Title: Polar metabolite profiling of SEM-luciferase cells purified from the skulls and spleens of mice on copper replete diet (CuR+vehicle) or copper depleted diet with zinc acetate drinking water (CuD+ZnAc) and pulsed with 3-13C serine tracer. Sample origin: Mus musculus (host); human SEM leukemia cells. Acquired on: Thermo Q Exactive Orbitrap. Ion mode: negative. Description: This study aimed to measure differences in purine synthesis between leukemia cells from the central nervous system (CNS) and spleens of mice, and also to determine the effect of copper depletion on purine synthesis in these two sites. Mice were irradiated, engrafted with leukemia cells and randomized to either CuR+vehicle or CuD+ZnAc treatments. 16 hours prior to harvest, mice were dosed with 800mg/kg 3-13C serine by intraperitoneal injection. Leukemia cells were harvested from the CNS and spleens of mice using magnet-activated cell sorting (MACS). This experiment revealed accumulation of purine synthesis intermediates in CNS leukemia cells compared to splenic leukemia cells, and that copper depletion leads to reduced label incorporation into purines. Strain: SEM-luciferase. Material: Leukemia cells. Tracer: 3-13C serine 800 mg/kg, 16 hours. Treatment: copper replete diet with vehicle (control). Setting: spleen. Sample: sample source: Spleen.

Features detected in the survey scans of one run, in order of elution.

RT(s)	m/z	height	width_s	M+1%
173	95.014	3.5e6	37	-
173	854.888	3.3e6	11	-
173	430.930	3.3e6	18	-
173	199.949	2.6e6	19	-
173	81.988	8.8e5	11	-
173	127.981	7.2e5	8	-
174	156.966	2.7e6	17	-
174	143.967	2.1e6	21	-
174	143.959	1.6e6	26	-
174	97.983	1.4e6	11	-
174	81.976	1.3e6	14	-
174	183.972	1.1e6	5	-
174	335.948	1.0e6	13	-
174	126.990	9.7e5	13	-
174	158.119	7.3e5	8	-
176	618.958	4.0e6	15	-
176	150.986	3.5e6	17	-
176	79.019	2.2e6	24	-
176	844.898	1.4e6	7	-
176	134.048	1.1e6	13	-
177	92.014	3.6e6	29	-
177	127.972	2.4e6	14	-
177	154.996	2.3e6	5	-
177	139.964	1.6e6	16	-
177	290.980	1.6e6	13	-
177	247.978	1.2e6	5	-
177	322.981	1.1e6	11	-
178	141.956	4.2e6	17	-
178	108.976	4.2e6	22	-
178	111.986	3.5e6	22	-
178	825.915	1.7e6	10	-
179	257.956	1.9e6	8	-
179	577.271	1.9e6	8	-
179	137.978	1.7e6	15	-
180	258.096	2.7e6	8	-
180	291.950	1.7e6	13	-
180	226.008	1.4e6	10	-
182	233.977	3.6e6	6	-
182	98.991	3.1e6	87	-
182	80.981	2.1e6	9	-
